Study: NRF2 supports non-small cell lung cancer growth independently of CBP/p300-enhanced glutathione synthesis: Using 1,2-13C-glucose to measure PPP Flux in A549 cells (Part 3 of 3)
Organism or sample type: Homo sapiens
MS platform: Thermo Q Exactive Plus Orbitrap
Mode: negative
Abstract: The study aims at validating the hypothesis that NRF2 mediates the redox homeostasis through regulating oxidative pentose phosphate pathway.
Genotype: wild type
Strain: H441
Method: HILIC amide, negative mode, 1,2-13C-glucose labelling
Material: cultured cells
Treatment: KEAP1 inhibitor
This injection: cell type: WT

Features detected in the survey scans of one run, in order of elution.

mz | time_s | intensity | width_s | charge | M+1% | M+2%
628.056 | 285 | 3.5e6 | 2 | 1 | 38 | 54
305.543 | 285 | 1.6e6 | 3 | 2 | 35 | -
632.070 | 285 | 1.3e6 | 2 | 1 | 49 | 35
111.019 | 285 | 1.2e6 | 10 | - | - | -
726.034 | 285 | 9.1e5 | 2 | 1 | 37 | 47
475.090 | 285 | 6.2e5 | 2 | - | - | -
343.091 | 285 | 5.6e5 | 2 | - | - | -
494.047 | 285 | 2.9e5 | 2 | - | - | -
67.677 | 286 | 2.0e6 | 2 | - | - | -
276.048 | 286 | 6.7e5 | 3 | - | - | -
175.946 | 286 | 6.3e5 | 5 | - | - | -
306.547 | 286 | 5.9e5 | 3 | - | - | -
67.676 | 286 | 4.7e5 | 3 | - | - | -
67.789 | 286 | 2.2e6 | 3 | - | - | -
275.045 | 286 | 1.2e6 | 3 | - | - | -
277.051 | 286 | 6.7e5 | 3 | - | - | -
274.041 | 286 | 6.6e5 | 3 | - | - | -
67.788 | 286 | 5.3e5 | 3 | - | - | -
273.038 | 286 | 3.8e5 | 3 | - | - | -
278.055 | 286 | 3.7e5 | 3 | - | - | -
638.225 | 286 | 3.3e5 | 2 | - | - | -
563.069 | 286 | 3.1e5 | 3 | - | - | -
67.566 | 286 | 3.7e6 | 2 | - | - | -
67.454 | 286 | 2.8e6 | 2 | - | - | -
67.900 | 286 | 1.0e6 | 2 | - | - | -
262.093 | 286 | 8.0e5 | 3 | - | - | -
68.012 | 286 | 7.5e5 | 2 | - | - | -
151.520 | 286 | 4.4e5 | 3 | - | - | -
264.100 | 286 | 4.1e5 | 2 | - | - | -
636.218 | 286 | 3.7e5 | 3 | - | - | -
766.099 | 286 | 3.4e5 | 2 | - | - | -
323.029 | 286 | 3.4e5 | 2 | - | - | -
89.023 | 287 | 3.5e6 | 3 | - | - | -
761.083 | 287 | 1.3e6 | 3 | - | - | -
119.016 | 287 | 1.1e6 | 20 | - | - | -
764.093 | 287 | 1.1e6 | 3 | - | - | -
132.965 | 287 | 6.4e5 | 2 | - | - | -
204.078 | 287 | 5.7e5 | 4 | - | - | -
243.098 | 287 | 3.9e5 | 3 | - | - | -
665.112 | 287 | 4.4e6 | 2 | - | - | -
